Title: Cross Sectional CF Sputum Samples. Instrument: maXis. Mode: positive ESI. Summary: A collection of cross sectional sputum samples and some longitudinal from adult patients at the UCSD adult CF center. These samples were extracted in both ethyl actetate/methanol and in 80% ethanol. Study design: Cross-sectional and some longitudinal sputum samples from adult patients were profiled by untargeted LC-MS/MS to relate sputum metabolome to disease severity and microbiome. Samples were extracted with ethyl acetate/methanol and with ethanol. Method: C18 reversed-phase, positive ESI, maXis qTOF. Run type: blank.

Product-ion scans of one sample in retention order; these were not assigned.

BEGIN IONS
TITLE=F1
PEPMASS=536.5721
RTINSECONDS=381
117.0421 10
139.0310 10
175.9753 10
180.0552 15
270.9686 10
282.2639 33
284.2776 22
284.3243 11
337.1008 11
343.2092 10
413.2852 11
460.1253 10
533.3360 11
536.5703 100
END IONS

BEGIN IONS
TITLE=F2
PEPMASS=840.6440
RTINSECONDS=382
83.0496 9
143.0286 7
146.9526 9
184.0506 100
185.0541 9
186.0565 8
653.5400 8
655.5605 8
656.5743 21
768.5890 13
777.5835 7
786.6047 9
838.6311 9
840.6431 15
END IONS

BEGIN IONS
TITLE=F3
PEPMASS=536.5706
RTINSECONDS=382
120.9552 12
124.9681 11
156.9986 12
183.0799 12
209.0998 12
256.2447 12
282.2641 24
283.2661 13
284.2780 17
284.3163 12
299.1762 12
299.3241 11
406.9406 12
536.5729 100
END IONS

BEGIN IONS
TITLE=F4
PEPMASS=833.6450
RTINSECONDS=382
76.9003 16
121.0733 14
138.0294 15
157.0086 14
184.0498 100
186.0535 16
269.2174 16
522.5904 20
575.4932 21
653.5414 20
769.5942 17
776.5905 32
786.5657 15
833.6430 17
END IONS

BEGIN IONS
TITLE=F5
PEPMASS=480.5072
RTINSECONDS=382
133.0573 16
160.9571 19
191.1212 16
193.0860 17
213.9809 16
219.1889 20
237.1196 21
258.2503 17
264.1851 17
292.2155 40
315.1390 17
394.3153 19
478.1924 20
480.5066 100
END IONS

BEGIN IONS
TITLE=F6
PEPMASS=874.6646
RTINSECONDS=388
89.0273 8
113.8502 7
184.0506 100
185.0528 10
232.0505 7
337.0856 11
690.5841 7
761.5344 9
768.5806 8
769.5837 13
810.5812 9
812.5567 8
813.5642 9
872.6530 10
END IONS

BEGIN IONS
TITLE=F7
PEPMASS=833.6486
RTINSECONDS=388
86.0657 9
146.9552 14
184.0491 100
361.2613 10
473.3559 10
494.5626 11
650.5765 12
651.5684 15
772.6182 8
776.5945 8
777.5466 8
777.5944 10
830.7035 10
833.6572 8
END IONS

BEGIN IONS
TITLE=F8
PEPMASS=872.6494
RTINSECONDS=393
140.0388 10
184.0512 100
200.0801 11
334.0750 12
337.0943 11
419.1623 11
487.2032 12
794.6378 10
811.5650 29
813.5811 22
814.5898 12
815.5901 11
870.6298 11
872.6574 13
END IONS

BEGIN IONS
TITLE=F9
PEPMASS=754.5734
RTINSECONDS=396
163.9798 21
184.0503 100
185.0549 17
266.2668 18
308.2915 20
339.2767 50
340.2783 22
349.1532 18
363.2797 41
365.2895 30
396.3428 16
418.3004 19
615.5637 35
709.5046 30
END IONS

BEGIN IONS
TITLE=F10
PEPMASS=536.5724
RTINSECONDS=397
149.0231 5
185.8558 6
271.2534 8
281.2805 5
281.3320 5
282.1562 5
282.2644 28
283.2650 8
284.2765 17
285.2845 6
299.2928 7
329.1798 5
534.5559 7
536.5715 100
END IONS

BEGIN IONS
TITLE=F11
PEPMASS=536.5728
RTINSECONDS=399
167.0295 4
171.0361 5
197.8028 5
257.2131 5
281.2841 12
282.2627 29
284.2770 11
284.3110 6
345.9624 4
428.5015 4
492.5486 5
534.5443 6
534.5811 5
536.5720 100
END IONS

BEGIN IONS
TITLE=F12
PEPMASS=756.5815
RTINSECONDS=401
137.1152 6
173.1436 5
184.0503 100
185.0555 7
210.0121 5
307.2955 5
337.2624 6
339.2757 18
340.2803 6
361.2551 8
363.2765 10
364.2785 7
418.3128 7
756.5902 8
END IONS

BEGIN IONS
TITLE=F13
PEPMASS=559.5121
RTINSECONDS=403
129.0420 11
161.0354 12
174.9931 15
212.0890 12
218.1512 14
255.1830 18
289.1825 12
327.1562 15
328.7150 13
432.3126 16
462.0724 19
519.2131 14
547.3146 11
559.5109 100
END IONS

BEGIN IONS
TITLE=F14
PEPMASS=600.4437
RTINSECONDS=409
97.0652 13
124.0541 20
145.0381 12
151.0472 16
161.0392 12
179.0464 25
189.0382 15
208.0540 21
225.0571 100
226.0613 18
281.1226 12
299.1357 28
321.0934 13
537.5598 13
END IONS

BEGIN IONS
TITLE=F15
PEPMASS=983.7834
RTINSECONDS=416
243.1919 11
337.1300 12
367.0934 11
547.2814 11
578.4916 13
583.0573 11
600.5054 13
657.4965 12
704.4049 11
846.6106 12
908.7653 16
910.7889 11
982.0168 11
983.7827 100
END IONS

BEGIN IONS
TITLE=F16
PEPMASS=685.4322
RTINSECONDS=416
119.0513 8
133.0593 9
152.0425 8
153.0574 7
161.1159 8
173.1121 8
216.1237 9
225.0228 8
227.1272 8
233.1198 9
326.1461 8
498.2650 10
552.3196 11
685.4290 100
END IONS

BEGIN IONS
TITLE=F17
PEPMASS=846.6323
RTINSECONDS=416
146.9540 12
184.0496 100
185.0534 12
639.5602 5
641.5749 6
667.5869 5
768.5721 6
785.5415 12
787.5568 17
789.5716 7
791.5879 5
808.0258 7
844.6139 13
846.6386 13
END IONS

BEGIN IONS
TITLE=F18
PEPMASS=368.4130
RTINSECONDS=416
91.0180 10
108.0073 9
109.0660 7
111.0750 6
123.0855 9
193.1052 10
213.0859 6
241.1191 9
279.1454 6
301.1186 6
324.3152 18
341.7100 8
359.3681 7
368.4153 100
END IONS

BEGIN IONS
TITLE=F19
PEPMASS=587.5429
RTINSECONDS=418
117.0572 11
118.0576 13
134.9792 12
217.1744 14
248.1623 13
286.1476 10
321.2213 11
323.2090 11
334.2127 11
372.2231 11
416.2774 11
499.3620 12
548.2449 15
587.5460 100
END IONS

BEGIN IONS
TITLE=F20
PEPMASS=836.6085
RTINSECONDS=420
146.9571 14
184.0500 100
361.2625 12
631.5644 9
654.5441 9
709.5079 21
747.4957 16
768.5851 9
769.5953 11
777.5413 13
778.5359 10
833.5982 10
833.6492 11
834.6423 14
END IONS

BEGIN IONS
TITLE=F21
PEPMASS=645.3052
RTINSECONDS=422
113.0411 5
116.9819 5
147.0933 5
154.9896 5
165.0034 7
262.2389 20
263.2375 5
293.1130 6
311.3116 5
331.1161 5
341.3006 7
643.2914 6
643.5204 6
645.3056 100
END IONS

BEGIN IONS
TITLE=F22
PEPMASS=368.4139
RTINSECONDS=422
102.0510 8
148.0635 7
161.0378 11
167.0398 6
200.9245 10
268.0672 8
268.2495 7
271.0964 9
310.3127 8
313.1453 9
324.3107 13
335.3513 11
350.1125 8
368.4135 100
END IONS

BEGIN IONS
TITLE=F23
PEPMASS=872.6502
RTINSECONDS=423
111.0835 20
115.0415 30
146.9545 22
184.0511 100
185.0530 24
494.5608 19
559.5058 19
810.5984 25
812.5645 25
813.5698 21
814.5654 32
869.5310 22
870.6318 30
872.6548 53
END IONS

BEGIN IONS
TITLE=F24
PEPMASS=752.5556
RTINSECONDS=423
86.0559 13
163.9837 17
184.0529 100
185.0543 45
186.0537 25
203.1570 13
337.2592 14
363.2752 27
392.2861 11
418.3162 13
577.5165 23
709.3778 15
709.5137 17
752.5477 15
END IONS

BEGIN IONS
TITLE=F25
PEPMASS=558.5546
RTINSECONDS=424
104.0354 38
124.0584 41
159.0558 34
169.0554 44
384.2276 29
413.2331 30
460.3220 31
499.3756 29
504.4617 32
504.8458 43
529.8028 32
531.6026 32
551.0462 35
558.5543 100
END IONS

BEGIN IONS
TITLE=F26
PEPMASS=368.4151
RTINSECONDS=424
102.0531 13
114.0583 12
163.0450 15
190.0920 10
200.1784 15
213.0904 12
216.9079 11
279.1623 12
284.1403 13
306.1315 11
314.3180 15
324.3103 21
325.3178 12
368.4161 100
END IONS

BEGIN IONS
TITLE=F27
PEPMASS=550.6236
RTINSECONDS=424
136.0904 10
208.8757 10
225.0320 8
257.2547 10
260.9316 8
270.2592 9
270.2951 9
298.3335 10
299.3243 8
438.1812 10
519.0274 8
547.2728 8
547.5797 10
550.6244 100
END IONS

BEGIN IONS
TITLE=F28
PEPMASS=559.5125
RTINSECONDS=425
83.0242 10
137.1013 9
206.7549 9
272.2435 11
282.0797 8
331.1996 9
353.3901 9
394.8448 10
420.3396 8
547.7659 10
556.4446 9
557.2893 8
557.5407 13
559.5141 100
END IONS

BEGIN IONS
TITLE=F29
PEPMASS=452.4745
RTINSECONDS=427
165.1488 10
186.1652 12
200.1775 24
208.9850 12
214.2312 10
241.1997 12
244.1854 12
245.1246 12
254.2724 14
284.2912 12
285.2809 11
315.1399 12
450.4843 11
452.4719 100
END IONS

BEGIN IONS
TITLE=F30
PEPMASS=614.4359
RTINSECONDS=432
133.0295 15
159.0957 13
166.0723 16
197.0568 13
213.9604 13
327.2349 15
334.1128 17
446.3035 12
479.2534 13
492.1072 14
502.3095 26
573.3159 16
577.5005 18
614.4377 100
END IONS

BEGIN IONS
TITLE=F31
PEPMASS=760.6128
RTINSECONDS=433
83.0459 5
97.0414 5
101.0388 12
109.0701 7
111.0876 5
184.0514 100
185.0574 16
194.9747 6
239.0859 6
264.1429 5
308.8922 5
341.3628 7
389.2901 6
693.5363 9
END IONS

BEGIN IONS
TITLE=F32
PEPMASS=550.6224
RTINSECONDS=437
136.0996 5
163.0854 6
255.9774 5
261.0341 5
288.0170 6
307.0920 6
308.0984 6
363.1605 7
421.2485 6
464.5164 6
497.2788 17
498.2757 6
548.6194 10
550.6224 100
END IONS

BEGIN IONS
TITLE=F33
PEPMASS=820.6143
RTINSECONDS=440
86.0541 7
146.9519 7
154.0724 10
166.0722 7
184.0505 100
185.0539 12
198.9498 7
588.3790 7
635.5375 6
685.4481 10
759.5226 16
761.5422 8
818.6022 8
820.6092 9
END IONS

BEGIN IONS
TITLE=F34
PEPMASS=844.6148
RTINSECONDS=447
127.9220 17
146.9569 17
161.0835 19
180.1036 19
182.1039 26
184.0508 100
185.0576 23
189.0958 19
195.0418 16
359.1844 17
768.5961 20
782.5582 16
786.5563 35
844.6203 41
END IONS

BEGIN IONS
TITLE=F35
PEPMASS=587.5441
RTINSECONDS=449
87.0050 7
89.0237 10
124.0629 7
195.1000 9
201.0882 15
216.8963 9
285.3112 6
317.1938 8
325.0526 8
337.0941 8
419.2441 7
508.4615 7
584.5713 8
587.5460 100
END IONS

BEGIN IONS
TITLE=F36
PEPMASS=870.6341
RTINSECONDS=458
137.1036 15
184.0490 100
208.0831 15
305.9714 24
466.5372 26
578.5303 15
668.5944 15
731.4787 14
811.5477 21
812.5714 17
813.5645 15
814.6200 15
868.5110 17
870.6321 39
END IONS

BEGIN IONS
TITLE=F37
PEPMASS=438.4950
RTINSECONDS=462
86.0587 14
87.0605 13
126.0462 14
182.9722 13
184.8677 13
184.9867 12
186.1974 12
216.9926 10
227.1931 11
249.1402 11
251.1054 11
329.1761 15
341.1534 12
438.4955 100
END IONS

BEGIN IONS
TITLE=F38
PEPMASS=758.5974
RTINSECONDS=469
83.0551 6
86.0578 8
124.9615 6
163.9857 6
184.0501 100
337.0939 8
337.2669 13
339.2778 18
340.2884 6
365.2945 9
412.7524 6
419.2928 6
420.3111 6
617.5889 6
END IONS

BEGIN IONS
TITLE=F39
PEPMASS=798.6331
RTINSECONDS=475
86.0595 8
126.9587 9
159.1208 7
183.8393 7
184.0509 100
288.9490 7
376.0298 7
378.8995 7
489.3242 7
605.5164 7
720.6476 6
754.2120 7
796.6278 7
798.6417 16
END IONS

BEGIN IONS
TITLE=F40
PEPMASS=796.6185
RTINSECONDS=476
91.0161 17
184.0493 100
184.0761 19
284.1701 14
353.9433 15
548.8502 17
554.6919 13
589.4449 15
596.7844 18
705.6829 12
720.3492 13
731.6724 14
735.5599 13
791.4238 12
END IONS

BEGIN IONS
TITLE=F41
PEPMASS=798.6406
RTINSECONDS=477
124.9637 12
183.8933 13
184.0503 100
185.0506 28
187.0559 12
276.1245 13
286.0300 11
341.2970 12
448.8778 15
525.4782 13
617.8147 17
636.6685 14
657.5785 15
689.1619 12
END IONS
